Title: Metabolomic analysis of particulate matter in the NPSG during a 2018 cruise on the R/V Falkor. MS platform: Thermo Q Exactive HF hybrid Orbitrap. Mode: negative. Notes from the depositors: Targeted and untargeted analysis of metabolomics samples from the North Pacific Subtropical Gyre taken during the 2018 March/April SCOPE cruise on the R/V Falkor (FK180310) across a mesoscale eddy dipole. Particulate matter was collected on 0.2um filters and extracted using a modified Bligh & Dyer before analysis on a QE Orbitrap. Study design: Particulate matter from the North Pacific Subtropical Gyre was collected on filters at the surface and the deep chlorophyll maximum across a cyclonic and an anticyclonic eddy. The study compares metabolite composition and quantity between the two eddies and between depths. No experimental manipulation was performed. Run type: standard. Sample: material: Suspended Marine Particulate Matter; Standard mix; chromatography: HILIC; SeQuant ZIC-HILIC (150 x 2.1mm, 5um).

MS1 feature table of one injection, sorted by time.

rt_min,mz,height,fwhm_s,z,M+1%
10.27,134.071,1.3e5,4,-,-
10.27,170.041,1.3e5,13,-,-
10.27,164.997,1.0e5,5,-,-
10.27,192.976,9.6e4,15,-,-
10.28,231.087,1.2e5,32,-,-
10.31,60.956,3.0e5,15,-,-
10.31,135.960,7.6e4,9,-,-
10.33,121.028,2.1e5,15,-,-
10.33,168.014,1.3e5,8,-,-
10.34,194.042,1.6e5,15,-,-
10.34,134.984,1.2e5,35,-,-
10.34,311.897,1.1e5,10,-,-
10.34,117.003,9.2e4,24,-,-
10.36,61.036,1.9e5,31,-,-
10.36,156.942,1.5e5,20,-,-
10.36,84.008,1.3e5,79,-,-
10.36,134.046,7.6e4,14,-,-
10.37,237.002,1.6e5,11,-,-
10.37,255.032,1.6e5,13,-,-
10.37,256.947,1.5e5,115,-,-
10.37,142.962,1.0e5,46,-,-
10.39,150.066,3.0e5,10,-,-
10.39,111.055,2.5e5,14,-,-
10.39,256.096,2.2e5,11,-,-
10.39,124.051,2.0e5,13,-,-
10.39,197.022,1.8e5,9,-,-
10.39,157.015,1.0e5,54,-,-
10.39,136.957,9.0e4,9,-,-
10.40,173.977,7.3e4,13,-,-
10.42,157.000,1.9e5,137,-,-
10.42,227.336,1.9e5,25,-,-
10.42,237.124,1.3e5,7,-,-
10.45,74.024,2.0e5,40,-,-
10.45,186.078,1.7e5,22,-,-
10.45,111.019,1.1e5,19,-,-
10.48,68.013,5.1e5,6,-,-
10.48,65.013,4.4e5,8,-,-
10.48,136.051,4.3e5,5,-,-
10.48,82.040,4.0e5,13,-,-
10.48,82.029,3.8e5,5,-,-
